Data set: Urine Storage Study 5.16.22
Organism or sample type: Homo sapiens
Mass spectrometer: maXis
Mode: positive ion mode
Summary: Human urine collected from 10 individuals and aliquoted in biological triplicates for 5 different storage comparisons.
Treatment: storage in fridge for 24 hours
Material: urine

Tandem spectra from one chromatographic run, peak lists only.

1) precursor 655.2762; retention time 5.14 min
655.2769 100

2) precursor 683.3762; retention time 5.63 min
255.2120 100
256.2167 11
273.2250 26
407.1889 5
429.3049 13
430.3029 5
449.2512 44
450.2487 9
622.0294 11
623.3401 26
624.3448 12

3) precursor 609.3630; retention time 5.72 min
147.1168 6
159.0305 5
180.1027 12
194.1181 41
239.1731 6
255.2107 100
256.2166 40
257.2141 5
273.2230 19
397.3110 9
431.2447 5
437.1925 8
449.2523 33
450.2571 5
493.2199 5
591.3554 7
607.3044 5
609.3662 5

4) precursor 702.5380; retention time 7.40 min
89.0604 12
133.0854 17
184.0734 100
209.0772 3
503.3114 6
644.0096 11
702.5319 3

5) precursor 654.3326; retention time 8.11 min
147.1176 3
337.0247 10
393.0863 17
394.0884 3
469.1174 3
525.1807 23
526.1831 7
581.2433 100
582.2467 33
583.2500 7
637.3058 74
638.3094 28
639.3112 6

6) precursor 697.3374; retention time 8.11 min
337.0251 8
393.0869 15
394.0918 2
469.1160 2
525.1810 22
526.1846 5
581.2429 100
582.2462 34
583.2493 6
637.3062 86
638.3098 31
639.3131 6
659.2877 36
660.2924 9

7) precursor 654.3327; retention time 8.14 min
147.1171 3
337.0250 12
393.0870 22
394.0914 3
469.1168 4
525.1808 25
526.1836 7
581.2435 100
582.2469 31
583.2509 6
637.3060 64
638.3092 24
639.3134 5

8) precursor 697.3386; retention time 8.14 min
239.0473 2
337.0252 9
393.0872 17
394.0914 2
469.1185 4
525.1807 25
526.1848 5
581.2432 100
582.2472 32
583.2487 7
637.3057 71
638.3084 28
639.3144 5
659.2873 36
660.2925 10

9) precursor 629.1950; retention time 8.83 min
123.0416 11
167.0563 18
197.0837 7
207.0375 8
223.0650 55
225.0561 15
266.9975 10
281.0500 10
285.0101 55
286.0101 12
287.0080 9
297.0795 9
299.0642 48
301.0608 9
304.0252 7
311.1477 6
329.1518 6
341.0218 10
341.1571 7
355.0708 100
356.0704 44
357.0702 21
359.0280 19
360.0289 15
371.1018 28
372.1069 15
429.0899 8
430.0895 11

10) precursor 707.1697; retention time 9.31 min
97.0658 2
123.0404 3
181.0826 2
184.0726 7
193.0871 2
223.0601 4
237.1107 2
267.1205 3
268.0029 2
271.1138 2
281.1031 2
287.0063 3
299.0608 7
300.0652 4
301.0628 3
321.1655 2
341.0168 2
355.0695 6
356.0672 4
357.0698 8
358.0688 6
359.0269 2
360.0333 2
361.0295 4
373.1095 3
707.1703 100

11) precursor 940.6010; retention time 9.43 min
415.1935 8
416.1724 8
529.3080 11
937.5840 22
938.5804 14
940.5994 100

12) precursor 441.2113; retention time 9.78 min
89.0597 46
121.0638 89
123.0420 75
133.0853 50
137.0593 47
165.0502 38
177.0887 38
179.0660 46
179.1061 41
181.0840 55
191.1113 46
195.1007 32
197.0778 54
209.0775 41
235.1329 36
237.1082 100
379.1895 31

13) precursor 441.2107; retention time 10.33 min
121.0644 100
124.0514 45
133.0859 88
165.0887 75
179.0648 35
193.0863 36
197.0787 61
209.0810 38
209.1131 31
233.1967 43
236.1357 32
237.1081 96
237.1454 33
239.0905 40
251.0891 39
253.1369 32
255.1162 38
269.1393 37
309.1290 31
439.1991 34
439.2342 50

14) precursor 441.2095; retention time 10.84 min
86.0966 39
89.0615 53
121.0646 56
123.0410 100
133.0860 43
165.0930 48
177.0886 29
177.1283 31
181.0880 31
235.1327 42
236.1358 28
237.1147 69
239.1526 28
253.1037 45
439.2279 46

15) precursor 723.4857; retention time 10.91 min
439.2024 5
495.2668 35
496.2686 11
497.2715 2
551.3291 43
552.3320 15
553.3339 3
607.3918 41
608.3945 18
609.3963 4
663.4551 32
664.4573 12
665.4614 3
685.4360 100
686.4398 34
687.4435 3

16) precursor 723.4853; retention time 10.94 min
439.2034 5
495.2667 33
496.2698 9
551.3284 34
552.3319 12
553.3364 2
607.3903 33
608.3948 12
609.3930 2
663.4539 22
664.4581 8
685.4346 100
686.4387 32
687.4438 3

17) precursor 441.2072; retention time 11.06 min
89.0624 59
121.0645 45
123.0403 100
133.0862 51
163.0730 44
165.0906 62
181.0808 56
193.0850 87
197.0800 55
209.0737 41
237.1134 78
253.1413 41
267.1218 32
325.1602 33
439.2311 74

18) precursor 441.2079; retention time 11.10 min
109.1067 17
121.0634 28
123.0427 100
133.0865 28
165.0916 20
177.0901 19
179.0678 39
181.0845 26
183.0688 19
191.0689 16
193.0839 20
197.0768 21
209.0809 31
209.1123 17
223.0925 17
251.1277 20
307.1531 18
311.1391 15
315.1851 15
323.1500 17
367.1704 19
439.2316 29

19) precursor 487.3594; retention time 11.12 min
121.0666 5
123.0421 9
165.0881 9
197.0793 12
209.0837 7
209.1178 5
223.0954 7
233.1914 7
485.3471 10
487.3595 100

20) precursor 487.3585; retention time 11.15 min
121.0651 5
123.0378 5
137.0562 5
163.1078 4
207.1003 6
221.1183 6
349.2045 4
487.3576 100

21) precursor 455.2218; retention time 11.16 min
89.0603 54
123.0414 92
137.0584 59
163.0730 88
179.0676 60
181.0840 100
195.1064 60
209.0760 100
223.0908 60
267.1202 55

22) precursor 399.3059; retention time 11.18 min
121.0660 23
122.0687 6
123.0415 15
165.0889 12
181.0807 8
193.0871 7
195.0974 5
209.0777 15
237.1097 5
269.1440 6
271.1544 5
399.3082 100

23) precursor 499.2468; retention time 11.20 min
123.0419 100
137.0585 21
139.0714 18
153.0512 22
163.0720 32
163.1069 18
181.0818 18
209.0785 21
235.1306 18
237.1059 28
249.1114 21
251.1265 28
253.1011 28
255.1153 26
283.1110 21
283.1758 20
309.1278 24
319.1268 20
497.2662 18

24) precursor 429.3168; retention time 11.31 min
121.0616 5
123.0430 11
163.0728 7
179.0687 6
181.0822 12
197.0770 6
207.0975 6
221.1167 7
427.2932 6
429.3187 100

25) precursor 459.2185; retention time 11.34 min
123.0391 6
179.0668 6
195.0985 8
249.1118 6
457.3470 100

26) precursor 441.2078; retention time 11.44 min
121.0673 32
123.0406 100
165.0875 29
179.0689 23
179.1036 25
181.0798 32
193.0813 32
195.0970 23
197.0795 29
209.0754 30
233.1883 25
253.1048 26
255.1194 22
267.1225 43
381.1923 26

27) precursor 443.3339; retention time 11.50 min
121.0621 16
123.0413 16
181.0830 8
209.0784 7
209.1154 6
239.0811 4
315.1791 7
443.3338 100

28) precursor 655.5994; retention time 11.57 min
123.0428 3
137.0573 2
181.0820 2
195.0975 3
209.0774 4
237.1163 3
271.1148 2
281.1329 2
653.3534 2
655.5988 100

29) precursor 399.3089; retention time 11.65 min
121.0643 18
123.0412 8
147.0809 7
165.0949 5
177.0918 5
179.0679 6
209.0750 6
233.1987 5
255.1208 5
267.1219 8
271.1551 6
397.1794 7
399.3103 100

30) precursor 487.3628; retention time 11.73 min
121.0664 4
123.0424 4
179.0688 6
209.0800 5
485.3482 5
487.3617 100

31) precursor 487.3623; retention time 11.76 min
123.0419 5
137.0589 10
197.0794 6
209.0798 8
209.1199 6
239.1254 5
431.2410 5
484.2248 5
487.3604 100

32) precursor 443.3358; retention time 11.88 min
121.0628 5
123.0423 12
133.0864 4
137.0596 3
193.0836 4
195.0995 4
197.0799 7
199.0738 5
209.0759 3
223.0955 3
233.1946 4
237.1123 5
255.1133 4
311.1443 4
315.1818 5
441.2212 4
443.3357 100

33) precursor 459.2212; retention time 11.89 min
121.0649 7
123.0436 15
137.0602 10
181.0827 13
183.0645 9
193.0815 5
197.0774 10
209.0771 6
211.0937 6
343.2676 5
457.2435 5
457.3143 20
457.3520 100

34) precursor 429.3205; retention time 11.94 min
123.0415 9
183.0649 9
197.0773 7
197.1063 6
279.1621 6
311.1480 5
429.3205 100

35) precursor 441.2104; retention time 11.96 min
121.0631 41
123.0410 100
137.0604 46
179.0687 37
193.0832 29
197.0783 60
209.0829 41
211.0919 36
235.1344 31
237.1073 35
253.1063 54
295.1530 40
309.1324 28
439.2364 70

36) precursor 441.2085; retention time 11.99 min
121.0640 79
123.0423 100
123.0807 31
124.0457 33
137.0576 42
179.0655 29
181.0841 100
193.0861 58
195.0987 30
209.0779 81
211.0927 28
237.1108 48
253.1017 39
255.1216 45
267.1226 40
439.2284 28

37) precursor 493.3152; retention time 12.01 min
123.0429 13
181.0853 8
193.0841 6
197.0800 8
209.0781 6
243.1214 5
249.1101 6
309.1295 5
333.1789 4
419.1999 4
491.3032 8
491.3666 8
493.3152 100
